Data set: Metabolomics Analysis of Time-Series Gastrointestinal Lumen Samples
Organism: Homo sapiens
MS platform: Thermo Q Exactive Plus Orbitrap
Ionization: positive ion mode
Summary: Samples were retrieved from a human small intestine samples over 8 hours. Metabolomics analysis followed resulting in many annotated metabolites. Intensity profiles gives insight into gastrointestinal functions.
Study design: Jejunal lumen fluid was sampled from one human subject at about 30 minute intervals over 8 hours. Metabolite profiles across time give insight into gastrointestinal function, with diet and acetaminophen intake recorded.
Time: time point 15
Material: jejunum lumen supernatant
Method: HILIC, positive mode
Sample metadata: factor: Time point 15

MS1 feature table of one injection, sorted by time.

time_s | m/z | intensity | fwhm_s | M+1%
297 | 381.3122 | 6.6e5 | 2 | -
297 | 331.1508 | 3.1e5 | 2 | -
297 | 448.3071 | 2.2e6 | 6 | 28
297 | 430.2963 | 1.4e6 | 5 | -
297 | 506.3310 | 4.3e5 | 4 | -
297 | 208.0975 | 3.6e5 | 3 | -
298 | 116.1072 | 2.7e5 | 5 | -
298 | 84.0639 | 2.6e5 | 3 | -
298 | 92.0371 | 4.4e5 | 3 | -
298 | 80.0496 | 2.8e5 | 4 | -
298 | 333.1566 | 2.4e5 | 2 | -
299 | 79.0544 | 5.5e5 | 3 | -
299 | 159.1173 | 4.5e5 | 4 | -
299 | 155.0859 | 4.0e5 | 3 | -
299 | 431.2999 | 3.8e5 | 4 | -
299 | 451.4960 | 3.6e5 | 3 | -
299 | 398.2910 | 4.3e5 | 4 | -
299 | 157.1017 | 3.6e5 | 3 | -
299 | 452.9582 | 3.6e5 | 3 | -
299 | 142.0781 | 3.2e5 | 3 | -
299 | 130.0780 | 3.0e5 | 2 | -
299 | 169.1016 | 2.9e5 | 5 | -
299 | 113.0799 | 2.3e5 | 4 | -
299 | 112.8290 | 1.6e6 | 5 | -
299 | 112.8316 | 1.0e6 | 5 | -
299 | 117.0701 | 5.2e5 | 4 | -
299 | 304.1813 | 3.9e5 | 5 | -
299 | 93.0701 | 3.6e5 | 5 | -
299 | 119.0688 | 3.5e5 | 13 | -
300 | 432.4781 | 6.3e5 | 5 | -
300 | 143.0859 | 4.8e5 | 4 | -
300 | 141.0703 | 4.6e5 | 4 | -
300 | 432.1400 | 3.7e5 | 4 | -
301 | 118.1229 | 4.1e5 | 3 | -
301 | 206.1183 | 3.8e5 | 5 | -
301 | 432.1540 | 3.6e5 | 5 | -
301 | 488.2786 | 4.0e5 | 4 | -
301 | 286.2020 | 3.4e5 | 3 | -
301 | 299.1400 | 3.0e5 | 5 | -
301 | 368.1334 | 2.6e5 | 4 | -
301 | 279.1085 | 2.4e5 | 4 | -
302 | 338.3426 | 8.4e5 | 23 | 27
302 | 123.1000 | 6.5e5 | 31 | -
302 | 226.1810 | 4.6e5 | 4 | -
302 | 214.0301 | 4.3e5 | 2 | -
302 | 116.1437 | 3.5e5 | 22 | -
302 | 208.0626 | 3.4e5 | 4 | -
303 | 152.1074 | 1.5e6 | 8 | 12
303 | 216.1025 | 1.4e6 | 3 | 18
303 | 180.1023 | 5.4e5 | 5 | -
303 | 246.1130 | 3.8e5 | 4 | -
303 | 512.3049 | 3.2e5 | 5 | -
303 | 300.1352 | 2.5e5 | 3 | -
303 | 254.1241 | 3.4e5 | 2 | -
303 | 223.0543 | 2.7e5 | 5 | -
303 | 240.1602 | 2.4e5 | 3 | -
304 | 214.0346 | 5.9e5 | 10 | -
304 | 237.0975 | 2.4e5 | 3 | -
304 | 203.1396 | 7.9e5 | 3 | -
304 | 192.0660 | 6.0e5 | 3 | -
304 | 377.2807 | 4.0e5 | 5 | -
305 | 134.0815 | 8.9e5 | 3 | -
305 | 151.0969 | 4.9e5 | 31 | -
305 | 84.0639 | 3.8e5 | 21 | -
305 | 310.2022 | 9.7e5 | 4 | 18
305 | 456.3331 | 8.0e5 | 3 | 36
305 | 305.1616 | 7.6e5 | 5 | 14
305 | 214.1498 | 5.9e5 | 4 | -
305 | 214.1091 | 3.4e5 | 5 | -
305 | 208.1339 | 2.5e5 | 6 | -
305 | 62.5964 | 2.5e5 | 4 | -
305 | 141.0007 | 2.6e6 | 3 | -
305 | 214.1021 | 1.2e6 | 15 | -
306 | 172.1197 | 1.4e6 | 4 | -
306 | 228.1227 | 8.9e5 | 3 | -
306 | 136.0486 | 6.8e5 | 4 | -
306 | 289.0476 | 5.5e5 | 3 | -
306 | 232.1339 | 3.1e5 | 4 | -
306 | 111.0556 | 2.9e5 | 20 | -
306 | 484.3278 | 2.6e5 | 3 | -
306 | 118.0823 | 1.7e6 | 3 | 7
306 | 231.1416 | 6.1e5 | 3 | -
306 | 214.0301 | 5.7e5 | 5 | -
306 | 116.0789 | 3.9e5 | 3 | -
306 | 550.3422 | 3.2e5 | 5 | -
306 | 114.4034 | 2.4e5 | 4 | -
306 | 113.7310 | 2.4e5 | 4 | -
307 | 210.0767 | 2.0e6 | 5 | 12
307 | 166.1230 | 1.8e6 | 4 | 13
307 | 204.1026 | 6.8e5 | 4 | -
307 | 175.1386 | 5.9e5 | 4 | -
307 | 292.0664 | 4.6e5 | 4 | -
307 | 398.2909 | 4.0e5 | 3 | -
307 | 498.3436 | 2.6e5 | 3 | -
307 | 77.0387 | 2.1e6 | 7 | -
307 | 88.1123 | 1.8e6 | 8 | -
307 | 160.1084 | 7.6e5 | 2 | -
307 | 219.0481 | 5.2e5 | 74 | -
307 | 139.0674 | 3.2e5 | 3 | -
307 | 105.0449 | 3.0e5 | 4 | -
